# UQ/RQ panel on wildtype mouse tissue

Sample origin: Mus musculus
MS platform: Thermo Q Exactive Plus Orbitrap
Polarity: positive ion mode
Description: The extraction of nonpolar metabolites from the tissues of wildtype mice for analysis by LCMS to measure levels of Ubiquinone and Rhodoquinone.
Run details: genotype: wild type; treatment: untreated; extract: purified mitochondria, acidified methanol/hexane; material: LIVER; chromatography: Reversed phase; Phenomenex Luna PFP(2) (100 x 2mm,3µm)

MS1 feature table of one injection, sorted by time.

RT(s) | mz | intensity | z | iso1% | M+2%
591 | 813.672 | 3.7e4 | - | - | -
591 | 853.443 | 3.4e4 | - | - | -
591 | 977.478 | 3.2e4 | - | - | -
592 | 927.507 | 3.0e4 | - | - | -
592 | 775.397 | 3.1e4 | - | - | -
592 | 883.422 | 1.7e4 | - | - | -
592 | 886.543 | 5.2e4 | - | - | -
592 | 884.541 | 3.6e4 | - | - | -
592 | 892.471 | 2.8e4 | - | - | -
592 | 937.451 | 1.9e4 | - | - | -
592 | 923.501 | 1.8e4 | - | - | -
592 | 982.280 | 2.7e4 | - | - | -
593 | 863.581 | 2.1e4 | - | - | -
593 | 948.327 | 1.8e4 | - | - | -
593 | 867.453 | 2.9e4 | - | - | -
593 | 947.323 | 1.7e4 | - | - | -
593 | 890.460 | 4.8e4 | - | - | -
593 | 878.408 | 2.8e4 | - | - | -
593 | 831.434 | 1.9e4 | - | - | -
593 | 861.554 | 4.2e4 | - | - | -
593 | 983.301 | 1.7e4 | - | - | -
594 | 980.306 | 2.2e4 | - | - | -
594 | 846.455 | 1.9e4 | - | - | -
594 | 890.588 | 4.1e4 | - | - | -
594 | 903.574 | 3.1e4 | - | - | -
594 | 858.542 | 2.6e4 | - | - | -
594 | 876.406 | 3.5e4 | - | - | -
594 | 977.462 | 2.3e4 | - | - | -
595 | 831.442 | 1.7e4 | - | - | -
595 | 863.565 | 1.6e4 | - | - | -
595 | 927.523 | 2.8e4 | - | - | -
595 | 902.568 | 5.1e4 | - | - | -
595 | 946.320 | 1.8e4 | - | - | -
595 | 893.467 | 1.8e4 | - | - | -
595 | 877.408 | 1.8e4 | - | - | -
595 | 819.442 | 5.4e4 | - | - | -
595 | 846.471 | 2.1e4 | 1 | 53 | -
595 | 929.782 | 2.0e4 | - | - | -
595 | 823.448 | 1.6e4 | - | - | -
595 | 858.528 | 4.0e4 | - | - | -
595 | 844.471 | 1.8e4 | - | - | -
595 | 839.569 | 4.0e4 | - | - | -
595 | 789.648 | 3.4e4 | - | - | -
595 | 872.477 | 2.1e4 | - | - | -
595 | 829.553 | 2.0e4 | - | - | -
596 | 886.550 | 4.1e4 | - | - | -
596 | 879.410 | 1.9e4 | - | - | -
596 | 870.471 | 1.6e4 | - | - | -
596 | 979.456 | 1.6e4 | - | - | -
596 | 791.985 | 1.7e4 | - | - | -
596 | 877.576 | 4.8e4 | - | - | -
596 | 901.515 | 2.2e4 | - | - | -
596 | 917.462 | 2.1e4 | - | - | -
596 | 916.463 | 2.0e4 | - | - | -
596 | 968.485 | 1.6e4 | - | - | -
596 | 878.564 | 2.4e4 | - | - | -
596 | 867.461 | 1.7e4 | - | - | -
596 | 813.671 | 3.2e4 | - | - | -
596 | 931.523 | 1.7e4 | - | - | -
597 | 886.571 | 4.4e4 | - | - | -
597 | 804.561 | 2.5e4 | - | - | -
597 | 902.597 | 4.9e4 | - | - | -
597 | 844.465 | 1.7e4 | - | - | -
597 | 881.513 | 5.3e4 | - | - | -
597 | 916.445 | 2.3e4 | - | - | -
597 | 851.485 | 2.4e4 | - | - | -
597 | 852.455 | 2.4e4 | - | - | -
597 | 870.452 | 1.7e4 | - | - | -
597 | 862.560 | 1.7e4 | - | - | -
597 | 859.417 | 1.8e4 | - | - | -
598 | 902.575 | 5.5e4 | - | - | -
598 | 844.447 | 2.0e4 | - | - | -
598 | 966.485 | 2.0e4 | - | - | -
598 | 890.601 | 4.2e4 | - | - | -
598 | 861.533 | 3.7e4 | - | - | -
598 | 916.450 | 2.3e4 | - | - | -
598 | 846.466 | 1.8e4 | 1 | 72 | -
599 | 902.590 | 5.4e4 | - | - | -
599 | 878.586 | 2.8e4 | - | - | -
599 | 927.519 | 2.5e4 | - | - | -
599 | 907.591 | 2.9e4 | - | - | -
599 | 743.537 | 2.4e4 | - | - | -
599 | 880.443 | 2.4e4 | - | - | -
600 | 764.294 | 4.2e4 | - | - | -
600 | 743.545 | 2.6e4 | - | - | -
600 | 865.436 | 2.7e4 | - | - | -
600 | 913.590 | 1.6e4 | - | - | -
600 | 929.780 | 2.0e4 | - | - | -
600 | 918.549 | 4.4e4 | 1 | 49 | -
600 | 916.534 | 4.3e4 | - | - | -
600 | 917.523 | 2.5e4 | - | - | -
600 | 968.567 | 2.4e4 | - | - | -
600 | 893.450 | 2.1e4 | - | - | -
600 | 992.559 | 2.0e4 | - | - | -
601 | 877.564 | 3.5e4 | - | - | -
601 | 965.508 | 1.7e4 | - | - | -
601 | 805.562 | 4.0e4 | - | - | -
601 | 840.562 | 2.7e4 | - | - | -
601 | 854.570 | 1.9e4 | - | - | -
601 | 862.555 | 2.2e4 | - | - | -
